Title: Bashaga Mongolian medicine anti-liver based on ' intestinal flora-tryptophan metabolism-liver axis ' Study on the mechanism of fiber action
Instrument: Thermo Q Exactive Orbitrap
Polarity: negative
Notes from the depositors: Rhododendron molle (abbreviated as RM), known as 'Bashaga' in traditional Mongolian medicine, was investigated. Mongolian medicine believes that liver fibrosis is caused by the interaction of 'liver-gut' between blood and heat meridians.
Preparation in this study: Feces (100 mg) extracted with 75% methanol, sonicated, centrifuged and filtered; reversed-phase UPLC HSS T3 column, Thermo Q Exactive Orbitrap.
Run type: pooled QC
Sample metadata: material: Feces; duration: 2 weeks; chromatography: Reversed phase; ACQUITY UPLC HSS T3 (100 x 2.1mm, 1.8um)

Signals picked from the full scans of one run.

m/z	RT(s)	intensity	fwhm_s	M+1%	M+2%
102.9555	575	2.8e4	13	-	-
397.1684	577	4.4e5	6	-	-
455.3165	577	3.5e5	13	-	-
473.2885	577	3.5e5	6	-	-
427.2826	577	3.3e5	8	40	-
468.2965	577	2.5e5	6	-	-
719.5097	577	2.0e5	8	49	-
593.3693	577	1.5e5	8	-	-
503.2106	577	8.4e4	8	-	-
471.3254	577	8.4e4	21	-	-
115.9152	577	6.6e4	49	-	-
347.2587	577	6.1e4	6	-	-
498.7838	577	4.9e4	41	-	-
471.3109	579	3.6e5	8	-	-
478.1344	579	3.5e5	11	31	64
451.2003	579	3.2e5	6	-	-
516.1079	579	3.1e5	11	22	24
553.1198	579	3.0e5	11	-	-
436.1920	579	3.0e5	6	31	-
514.1110	579	2.8e5	11	-	-
498.1922	579	2.4e5	6	-	-
452.1874	579	1.9e5	8	-	-
486.1197	579	1.7e5	6	-	-
449.1478	579	1.7e5	6	-	-
488.1640	579	1.6e5	8	-	-
470.1923	579	9.2e4	6	-	-
194.9235	579	8.5e4	79	-	-
301.0330	579	7.1e4	11	-	-
451.1794	579	6.9e4	8	-	-
321.0435	579	5.7e4	24	-	-
543.3357	579	5.5e4	13	-	-
441.3009	579	2.8e4	19	-	-
146.9265	579	2.8e4	34	-	-
564.3385	581	3.9e5	8	28	-
537.3199	581	2.0e5	8	44	-
430.1448	581	8.9e4	8	-	-
612.3142	581	6.7e4	19	-	-
382.2962	581	6.3e4	13	-	-
459.3479	581	6.1e4	21	-	-
417.3009	581	2.9e4	8	-	-
